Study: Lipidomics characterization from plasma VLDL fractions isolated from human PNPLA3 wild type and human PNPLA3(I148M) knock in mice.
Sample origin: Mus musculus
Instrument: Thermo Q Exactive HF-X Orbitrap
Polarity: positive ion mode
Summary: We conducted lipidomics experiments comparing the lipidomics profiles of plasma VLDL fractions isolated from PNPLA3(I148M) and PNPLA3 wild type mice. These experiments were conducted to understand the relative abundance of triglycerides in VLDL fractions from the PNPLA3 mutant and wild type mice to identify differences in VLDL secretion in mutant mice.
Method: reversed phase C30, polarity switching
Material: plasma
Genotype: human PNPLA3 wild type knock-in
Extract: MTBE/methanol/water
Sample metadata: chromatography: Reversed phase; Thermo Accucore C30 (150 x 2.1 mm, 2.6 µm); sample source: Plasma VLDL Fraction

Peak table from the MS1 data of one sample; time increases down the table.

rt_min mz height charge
16.15 667.6633 1.0e5 -
16.17 859.2521 3.3e5 -
16.17 860.2521 3.2e5 1
16.17 885.2683 2.0e5 1
16.17 295.2128 1.2e5 -
16.17 293.2086 1.2e5 -
16.17 249.1558 1.1e5 -
16.17 1001.9051 1.0e5 -
16.18 904.2794 1.2e5 -
16.18 204.1239 1.1e5 -
16.18 475.4627 1.0e5 -
16.20 240.1900 1.2e5 -
16.20 302.3055 1.0e5 -
16.20 341.1570 1.0e5 -
16.21 668.6182 1.3e5 -
16.21 267.1437 1.1e5 -
16.23 338.2174 1.1e5 -
16.24 277.2019 1.2e5 -
16.26 208.1332 1.0e5 -
16.29 351.3297 2.0e5 -
16.29 325.1983 1.9e5 -
16.29 254.1609 1.7e5 -
16.29 703.5402 1.5e5 -
16.29 293.2087 1.2e5 -
16.29 207.1493 1.1e5 -
16.30 261.1962 1.4e5 -
16.30 589.6035 1.3e5 -
16.30 365.1925 1.2e5 -
16.30 536.5048 1.1e5 -
16.30 212.1757 1.0e5 -
16.32 665.5994 1.7e5 -
16.32 601.4721 1.5e5 -
16.32 637.6248 1.4e5 -
16.32 215.2200 1.1e5 -
16.32 246.1204 1.0e5 -
16.32 987.8945 1.0e5 -
16.33 366.1395 1.5e5 -
16.33 430.3645 1.3e5 -
16.33 235.1915 1.2e5 -
16.34 267.1931 1.4e5 -
16.34 606.6019 1.3e5 -
16.34 251.1253 1.2e5 -
16.34 241.0956 1.2e5 -
16.36 476.3068 1.2e5 -
16.36 592.5682 1.2e5 -
16.36 212.1394 1.1e5 -
16.39 338.1079 1.9e5 -
16.39 542.4268 1.8e5 -
16.39 429.3188 1.2e5 -
16.39 218.1081 1.2e5 -
16.39 689.6436 1.2e5 -
16.40 712.6091 3.7e5 1
16.40 717.5636 2.9e5 1
16.40 240.1706 1.5e5 -
16.40 557.4460 1.4e5 -
16.40 270.1558 1.4e5 -
16.40 339.2139 1.3e5 -
16.40 251.2230 1.3e5 -
16.40 295.2129 1.3e5 -
16.40 294.2277 1.2e5 -
16.40 409.1984 1.1e5 -
16.40 343.0450 1.1e5 -
16.40 730.6837 1.0e5 -
16.40 278.1601 1.0e5 -
16.42 381.3404 1.4e5 -
16.43 282.1176 1.2e5 -
16.43 248.1868 1.2e5 -
16.45 606.5099 1.8e5 -
16.45 331.2092 1.4e5 -
16.46 506.4726 3.1e5 -
16.46 369.3509 1.8e5 -
16.46 372.2802 1.3e5 -
16.46 487.3610 1.2e5 -
16.46 281.1600 1.1e5 -
16.46 283.0701 1.0e5 -
16.48 588.5564 2.5e5 -
16.49 593.5120 1.7e5 -
16.49 295.2492 1.3e5 -
16.49 257.1142 1.1e5 -
16.49 217.1196 1.0e5 -
16.49 263.1493 1.0e5 -
16.51 668.6177 1.1e5 -
16.51 228.1168 1.0e5 -
16.52 271.1765 1.2e5 -
16.52 344.0471 1.1e5 -
16.52 240.1899 1.1e5 -
16.52 321.2036 1.0e5 -
16.54 507.4746 1.6e5 -
16.54 233.1536 1.4e5 -
16.54 227.2117 1.4e5 -
16.54 723.5160 1.1e5 -
16.54 265.1773 1.1e5 -
16.57 265.0035 2.0e5 -
16.57 340.3323 1.4e5 -
16.57 748.5216 1.2e5 -
16.57 283.0701 1.1e5 -
16.57 1072.9430 1.0e5 -
16.57 409.1982 1.0e5 -
16.58 648.5720 3.4e5 -
16.58 309.1672 1.1e5 -
